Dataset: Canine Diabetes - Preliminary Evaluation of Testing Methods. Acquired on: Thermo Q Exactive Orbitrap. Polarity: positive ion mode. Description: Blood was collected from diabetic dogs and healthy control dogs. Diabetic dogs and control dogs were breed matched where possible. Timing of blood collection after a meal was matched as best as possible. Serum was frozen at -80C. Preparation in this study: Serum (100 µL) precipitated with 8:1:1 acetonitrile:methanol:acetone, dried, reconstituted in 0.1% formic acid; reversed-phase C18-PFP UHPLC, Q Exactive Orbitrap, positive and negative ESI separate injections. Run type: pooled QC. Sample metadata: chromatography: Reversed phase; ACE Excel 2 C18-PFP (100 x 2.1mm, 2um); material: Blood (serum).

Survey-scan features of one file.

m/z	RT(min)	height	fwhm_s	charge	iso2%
90.5067	7.40	1.6e5	6	-	-
79.0178	7.41	5.4e5	1	-	-
83.5168	7.41	1.9e5	2	-	-
102.0611	7.41	2.0e5	12	-	-
91.5237	7.41	1.6e5	1	-	-
90.5489	7.41	1.1e5	4	-	-
88.0757	7.43	2.4e5	4	-	-
83.5168	7.43	1.8e5	2	-	-
113.0959	7.44	3.2e5	2	1	-
254.0872	7.44	1.2e5	2	-	-
276.0693	7.44	1.1e5	2	-	-
95.0438	7.44	1.6e5	21	-	-
79.0178	7.46	5.6e5	2	-	-
136.1119	7.46	2.0e5	3	1	-
109.0416	7.46	1.5e5	22	-	-
82.0191	7.47	1.0e5	7	-	-
99.0138	7.47	3.0e5	21	-	-
102.0606	7.47	2.1e5	10	-	-
77.9985	7.47	1.7e5	2	-	-
82.0221	7.48	5.2e5	6	-	-
123.0401	7.48	1.1e5	215	-	-
83.5169	7.48	1.8e5	2	-	-
95.0437	7.48	1.4e5	1	-	-
88.0756	7.50	2.3e5	2	-	-
91.5237	7.50	1.8e5	7	-	-
109.0415	7.50	1.1e5	2	-	-
113.0167	7.50	1.1e5	50	-	-
82.0221	7.51	4.9e5	2	-	-
131.1065	7.51	2.5e5	9	-	-
117.0908	7.51	2.0e5	9	-	-
88.5090	7.51	1.0e5	13	-	-
344.2269	7.52	5.9e5	2	1	-
349.1822	7.52	1.6e5	2	1	-
327.2003	7.53	1.3e5	2	-	-
82.0221	7.54	5.5e5	3	-	-
100.0288	7.54	3.3e5	167	-	-
94.5456	7.54	1.4e5	48	-	-
77.9985	7.54	1.8e5	9	-	-
73.5316	7.54	1.3e5	4	-	-
97.5144	7.55	3.4e5	267	-	-
88.0757	7.55	2.4e5	4	-	-
194.1746	7.55	2.3e5	10	-	-
102.0061	7.55	2.1e5	8	-	-
150.1204	7.56	1.4e5	8	-	-
90.5484	7.56	1.1e5	8	-	-
90.5066	7.58	1.8e5	1	-	-
193.9731	7.58	1.2e5	44	-	-
73.5316	7.58	1.1e5	2	-	-
135.0620	7.58	1.7e5	8	-	-
166.1434	7.58	2.1e5	10	-	-
79.0178	7.59	5.4e5	9	-	-
73.0648	7.59	2.2e5	10	-	-
88.0232	7.59	1.9e5	3	-	-
88.0756	7.59	2.2e5	1	-	-
83.5169	7.60	2.0e5	4	-	-
264.1410	7.61	1.3e5	2	1	-
156.0417	7.61	1.5e5	68	-	-
88.0756	7.62	2.4e5	4	-	-
75.0294	7.62	1.6e5	1	-	-
171.0053	7.63	1.9e5	95	-	-
90.5067	7.63	1.7e5	5	-	-
453.1705	7.63	1.4e5	2	1	-
144.0807	7.63	1.0e5	2	-	-
164.5614	7.63	6.3e5	2	2	-
168.0157	7.63	3.3e5	272	-	-
88.0232	7.63	2.6e5	5	-	-
209.0412	7.63	1.9e5	2	-	-
227.0887	7.63	1.2e5	2	-	-
79.0178	7.63	8.1e5	2	-	-
147.0661	7.63	7.8e5	2	1	-
227.0786	7.63	6.9e5	2	1	-
292.0673	7.63	6.3e5	2	-	-
117.0563	7.63	4.3e5	2	-	-
153.0533	7.63	3.8e5	2	-	-
147.0994	7.63	3.6e5	2	-	-
144.0482	7.63	2.4e5	2	-	-
252.0797	7.63	1.6e5	2	-	-
120.0442	7.63	1.5e5	2	-	-
173.0781	7.63	1.4e5	2	-	-
229.0914	7.63	1.4e5	2	-	-
289.0485	7.63	1.2e5	2	-	-
133.0839	7.63	1.0e5	2	-	-
134.0929	7.64	6.7e5	2	-	-
246.0716	7.64	4.1e5	2	-	-
119.0712	7.64	3.7e5	2	1	-
75.0298	7.64	3.3e5	1	-	-
146.0906	7.64	3.2e5	2	-	-
412.2045	7.64	2.7e5	2	1	29
224.1101	7.64	2.7e5	2	-	-
130.0648	7.64	2.2e5	2	-	-
208.4292	7.64	1.9e5	2	-	-
146.0599	7.64	1.7e5	2	-	-
240.1050	7.64	1.1e5	1	-	-
163.0942	7.64	6.5e5	2	1	-
173.0297	7.64	5.7e5	204	-	-
159.0917	7.64	2.6e5	2	1	-
108.5363	7.64	2.1e5	2	-	-
84.0574	7.64	1.5e5	2	-	-
207.7973	7.64	1.3e5	2	-	-
113.0354	7.64	2.6e5	3	-	-
177.0579	7.64	1.4e5	2	-	-
293.0716	7.64	1.4e5	2	-	-
163.0518	7.64	9.9e4	2	-	-
84.9594	7.65	2.6e5	52	-	-
217.0503	7.65	2.0e5	2	-	-
286.1094	7.65	1.9e5	1	-	-
308.0920	7.65	2.1e5	1	-	-
358.2065	7.65	1.0e5	2	-	-
83.5168	7.65	2.1e5	4	-	-
193.1430	7.65	1.2e5	5	-	-
141.0712	7.66	1.2e5	2	-	-
74.0600	7.66	3.3e5	51	-	-
73.5316	7.66	9.9e4	3	-	-
215.1247	7.66	3.8e5	5	-	-
156.0417	7.66	1.9e5	8	-	-
102.0070	7.67	1.9e5	2	-	-
82.0221	7.68	5.5e5	6	-	-
73.5316	7.68	1.2e5	3	-	-
82.0191	7.68	9.9e4	4	-	-
90.5484	7.68	1.1e5	10	-	-
88.0756	7.68	2.2e5	1	-	-
90.5067	7.68	1.6e5	1	-	-
95.0438	7.69	1.9e5	14	-	-
236.0944	7.69	1.1e5	2	-	-
264.1415	7.69	1.2e5	2	-	-
218.9837	7.69	1.2e5	52	-	-
388.2530	7.70	4.7e5	2	1	-
77.9985	7.70	1.7e5	7	-	-
393.2082	7.70	1.1e5	2	1	-
90.5066	7.70	1.6e5	2	-	-
82.0220	7.71	5.3e5	2	-	-
83.5168	7.71	2.4e5	2	-	-
88.0756	7.71	2.3e5	2	-	-
92.5222	7.72	5.5e5	106	-	-
102.0063	7.72	2.4e5	9	-	-
90.5029	7.72	1.1e5	8	-	-
82.0220	7.72	5.5e5	1	-	-
88.0756	7.73	2.4e5	2	-	-
79.0178	7.74	5.2e5	4	-	-
111.1166	7.74	2.2e5	2	1	-
95.0437	7.74	1.8e5	2	-	-
83.5168	7.74	2.1e5	2	-	-
171.9925	7.76	6.1e5	238	-	-
90.5067	7.76	1.6e5	4	-	-
95.0437	7.77	1.7e5	2	-	-
83.5168	7.77	2.0e5	2	-	-
109.0415	7.77	1.7e5	16	-	-
79.0178	7.78	4.4e5	1	-	-
82.0191	7.78	1.1e5	5	-	-
77.9985	7.79	1.7e5	3	-	-
73.5316	7.79	1.2e5	3	-	-
90.5062	7.80	1.7e5	2	-	-
158.0961	7.81	6.5e5	3	1	-
82.0221	7.81	5.4e5	3	-	-
102.0080	7.82	1.9e5	3	-	-
88.0232	7.83	1.8e5	17	-	-
209.0659	7.84	2.7e5	2	-	-
73.5316	7.84	1.2e5	2	-	-
236.1308	7.84	1.6e5	2	-	-
90.5067	7.85	1.9e5	6	-	-
77.9985	7.85	1.6e5	3	-	-
432.2794	7.85	3.5e5	2	1	-
82.0219	7.86	5.3e5	1	-	-
217.0499	7.86	6.6e5	2	1	5
91.5237	7.86	1.8e5	17	-	-
149.0629	7.87	1.0e5	2	-	-
79.0178	7.88	5.3e5	7	-	-
168.5618	7.88	4.4e5	2	2	-
74.0600	7.88	3.3e5	3	-	-
159.5563	7.88	2.7e5	2	2	-
83.5168	7.88	2.3e5	2	-	-
200.5830	7.88	1.3e5	1	2	-
84.0637	7.88	2.8e5	1	-	-
197.0997	7.88	1.8e5	2	-	-
88.0756	7.89	2.4e5	9	-	-
82.0221	7.91	5.4e5	3	-	-
97.9913	7.91	5.3e5	305	-	-
77.9985	7.91	1.7e5	3	-	-
79.0178	7.91	4.4e5	1	-	-
114.0733	7.91	1.2e5	84	-	-
90.5067	7.92	1.5e5	2	-	-
90.5481	7.92	1.2e5	17	-	-
73.5316	7.92	1.2e5	1	-	-
82.0221	7.92	5.4e5	3	-	-
79.0178	7.92	4.4e5	2	-	-
74.0600	7.93	3.3e5	3	-	-
83.5168	7.93	2.5e5	3	-	-
73.5316	7.95	1.5e5	2	-	-
90.5066	7.96	1.8e5	2	-	-
77.9985	7.96	1.5e5	2	-	-
83.5168	7.97	2.2e5	3	-	-
88.5089	7.97	1.0e5	7	-	-
337.0884	7.98	1.1e5	3	-	-
476.3058	7.98	2.8e5	2	1	-
90.5067	7.98	1.6e5	2	-	-
90.5498	7.98	9.9e4	4	-	-
79.0178	7.99	4.5e5	6	-	-
247.1069	8.00	1.8e5	2	1	-
95.0437	8.00	2.2e5	5	-	-
154.9898	8.00	5.0e5	280	-	-
83.5168	8.00	2.0e5	2	-	-
91.5237	8.00	1.6e5	7	-	-
73.5316	8.00	1.3e5	6	-	-
136.1118	8.00	9.9e4	3	-	-
155.1174	8.02	2.7e5	2	1	-
88.0756	8.02	2.2e5	3	-	-
82.0221	8.02	5.6e5	3	-	-
90.5063	8.03	1.6e5	3	-	-
83.5168	8.03	2.3e5	3	-	-
77.9985	8.06	1.6e5	3	-	-
88.0232	8.06	1.5e5	32	-	-
99.0138	8.07	3.1e5	41	-	-
88.0756	8.08	2.5e5	4	-	-
102.0067	8.08	2.5e5	15	-	-
95.0437	8.08	2.1e5	2	-	-
83.5168	8.09	2.2e5	2	-	-
520.3319	8.10	1.7e5	2	1	-
73.5316	8.10	1.6e5	3	-	-
219.1092	8.10	1.3e5	2	-	-
146.0929	8.10	2.9e5	2	1	-
79.0178	8.11	4.4e5	4	-	-
91.0242	8.11	2.8e5	267	-	-
77.9985	8.11	1.8e5	5	-	-
127.1114	8.11	1.4e5	7	-	-
109.1012	8.11	1.2e5	8	-	-
167.0327	8.11	1.5e5	12	-	-
149.0230	8.12	3.1e5	11	1	-
88.5089	8.12	1.1e5	7	-	-
82.0220	8.12	5.4e5	1	-	-
73.5316	8.12	1.2e5	1	-	-
144.0202	8.12	1.2e5	10	-	-
330.2027	8.12	1.1e5	2	-	-
82.0189	8.12	9.9e4	1	-	-
90.5064	8.13	1.5e5	1	-	-
90.5066	8.14	1.7e5	1	-	-
73.5316	8.15	1.3e5	2	-	-
83.5168	8.15	2.5e5	4	-	-
88.0756	8.16	2.4e5	3	-	-
91.5237	8.16	1.7e5	10	-	-
90.5067	8.16	1.7e5	1	-	-
169.0856	8.16	1.2e5	9	-	-
79.0178	8.17	4.0e5	5	-	-
90.5066	8.17	1.7e5	1	-	-
77.9985	8.18	1.5e5	2	-	-
229.0965	8.18	1.1e5	2	-	-
77.9985	8.19	1.5e5	2	-	-
564.3577	8.20	1.1e5	2	1	-
199.9870	8.20	7.1e5	272	-	-
90.0085	8.20	1.1e5	17	-	-
83.5168	8.21	2.2e5	3	-	-
82.0221	8.21	6.2e5	6	-	-
73.5316	8.21	1.5e5	4	-	-
82.0191	8.21	1.2e5	2	-	-
88.5089	8.21	1.1e5	2	-	-
88.0756	8.22	2.3e5	4	-	-
133.0315	8.23	1.6e5	2	-	-
79.0178	8.23	3.9e5	3	-	-
342.0844	8.23	1.4e5	2	1	-
233.1248	8.24	1.1e5	2	-	-
83.5168	8.24	2.4e5	2	-	-
73.5316	8.24	1.3e5	2	-	-
120.0555	8.24	1.2e5	2	-	-
292.0968	8.25	1.2e5	2	-	-
270.1149	8.25	1.2e5	2	1	-
90.5482	8.25	1.1e5	6	-	-
88.0756	8.27	2.3e5	2	-	-
73.5316	8.27	1.4e5	2	-	-
202.1438	8.28	2.4e5	2	-	-
79.0178	8.28	3.4e5	1	-	-
77.9984	8.29	1.5e5	1	-	-
90.5487	8.30	1.0e5	9	-	-
82.0221	8.30	6.1e5	5	-	-
73.5316	8.31	1.4e5	1	-	-
103.5316	8.31	1.1e5	41	-	-
88.5090	8.31	1.0e5	7	-	-
82.0221	8.32	6.3e5	2	-	-
88.0756	8.32	2.3e5	1	-	-
83.5168	8.33	2.3e5	2	-	-
77.9985	8.33	1.5e5	2	-	-
79.0178	8.33	3.6e5	3	-	-
88.0756	8.34	2.4e5	2	-	-
99.0138	8.34	2.7e5	4	-	-
83.5168	8.34	2.4e5	3	-	-
137.1322	8.34	1.9e5	4	-	-
79.0178	8.35	3.5e5	1	-	-
102.0063	8.35	2.7e5	18	-	-
234.1310	8.36	7.2e5	2	1	-
95.0438	8.36	2.5e5	5	-	-
73.5316	8.36	1.4e5	3	-	-
231.1122	8.37	2.8e5	2	1	-
95.0437	8.37	2.0e5	1	-	-
209.1143	8.38	4.5e5	4	1	-
169.1219	8.38	1.9e5	7	1	-
79.0178	8.38	4.0e5	2	-	-
102.0079	8.38	2.4e5	2	-	-
150.1275	8.38	1.2e5	4	-	-
151.1114	8.38	1.2e5	4	-	-
235.0934	8.38	1.4e5	6	1	-
168.1091	8.39	1.4e5	3	-	-
90.5068	8.39	2.1e5	18	-	-
73.5316	8.39	1.4e5	2	-	-
155.5044	8.39	1.0e5	34	-	-
194.1149	8.40	4.9e5	12	1	-
77.9985	8.40	1.5e5	5	-	-
73.5316	8.40	1.4e5	1	-	-
88.5090	8.40	1.0e5	12	-	-
95.0438	8.41	2.2e5	3	-	-
289.1175	8.41	1.7e5	2	1	-
273.1665	8.42	3.6e5	4	1	-
83.5169	8.42	2.4e5	5	-	-
79.0178	8.42	3.8e5	4	-	-
251.1846	8.42	2.4e5	5	1	-
172.1328	8.42	2.2e5	14	-	-
82.0191	8.42	1.3e5	12	-	-
342.0844	8.42	2.3e5	2	1	-
202.5192	8.42	2.0e5	2	2	-
193.9731	8.42	1.6e5	51	-	-
133.0315	8.42	1.5e5	2	-	-
73.5316	8.42	1.4e5	1	-	-
90.0086	8.43	9.9e4	7	-	-
77.9985	8.44	1.7e5	2	-	-
127.1115	8.44	5.7e5	2	1	-
145.1220	8.44	1.8e5	2	-	-
307.1103	8.45	1.2e5	2	-	-
82.0221	8.45	6.4e5	11	-	-
88.0756	8.45	2.3e5	2	-	-
74.0600	8.45	4.4e5	32	-	-
102.0068	8.45	2.6e5	4	-	-
102.0621	8.46	2.4e5	5	-	-
255.9432	8.47	1.1e5	50	-	-
79.0178	8.48	4.0e5	3	-	-
73.5316	8.48	1.5e5	7	-	-
83.5169	8.48	2.4e5	4	-	-
207.1586	8.49	2.8e5	7	-	-
77.9985	8.49	1.6e5	1	-	-
229.1404	8.49	2.8e5	6	-	-
84.0637	8.49	2.2e5	19	-	-
459.2555	8.50	4.3e5	2	1	-
313.0697	8.50	5.2e5	3	1	-
318.0486	8.50	3.0e5	3	-	-
213.0177	8.51	6.3e5	3	1	-
74.0234	8.51	4.4e5	2	-	-
228.9900	8.51	4.1e5	3	1	14
505.1330	8.51	4.1e5	2	1	-
254.0441	8.51	3.1e5	2	1	-
158.5260	8.51	2.9e5	2	-	-
138.5144	8.51	2.4e5	2	-	-
354.0961	8.51	1.9e5	3	1	-
135.0419	8.51	1.5e5	2	-	-
129.5093	8.51	1.4e5	3	-	-
278.0602	8.51	1.4e5	3	-	-
128.0276	8.51	1.1e5	2	-	-
140.0102	8.51	1.1e5	54	-	-
141.5318	8.51	3.9e5	2	-	-
257.0072	8.51	3.8e5	2	1	-
175.0128	8.51	3.7e5	2	2	-
305.0286	8.51	3.7e5	2	1	-
405.0806	8.51	2.9e5	2	1	-
285.5210	8.51	2.9e5	1	2	-
329.0420	8.51	2.8e5	2	1	17
197.5093	8.51	2.8e5	2	2	-
201.0501	8.51	1.9e5	2	-	-
225.0387	8.51	1.8e5	2	2	-
153.0180	8.51	1.6e5	1	-	-
298.0340	8.51	1.5e5	2	-	-
130.0241	8.51	1.4e5	2	-	-
136.5310	8.51	1.4e5	2	-	-
200.0160	8.51	1.1e5	2	-	-
253.0698	8.51	9.9e4	1	-	-
108.4941	8.51	9.9e4	3	-	-
84.0637	8.52	3.8e5	6	-	-
221.9984	8.52	2.1e5	2	-	-
738.2229	8.52	1.8e5	1	1	-
148.0392	8.52	1.8e5	2	-	-
313.5521	8.52	1.4e5	1	-	-
147.0178	8.52	1.3e5	2	-	-
121.0187	8.52	1.0e5	2	-	-
102.0074	8.52	2.2e5	2	-	-
157.0607	8.52	1.2e5	2	-	-
385.2187	8.52	4.4e5	2	1	-
79.0178	8.52	3.6e5	2	-	-
359.0752	8.52	1.5e5	3	-	-
119.0894	8.52	1.4e5	6	-	-
74.0600	8.53	5.0e5	5	-	-
363.2367	8.54	1.6e5	4	1	-
90.5067	8.54	2.1e5	4	-	-
77.9985	8.54	1.4e5	2	-	-
88.0756	8.55	2.4e5	6	-	-
82.0221	8.56	5.8e5	3	-	-
168.5649	8.56	1.1e5	3	-	-
79.0178	8.56	3.6e5	7	-	-
95.0438	8.56	2.6e5	10	-	-
157.0857	8.57	2.8e5	4	-	-
175.0960	8.57	1.3e5	3	-	-
148.0516	8.57	5.2e5	3	-	-
88.0756	8.57	2.3e5	2	-	-
77.9985	8.57	1.6e5	2	-	-
83.5168	8.58	2.6e5	3	-	-
73.5316	8.58	1.4e5	2	-	-
88.5089	8.58	1.0e5	5	-	-
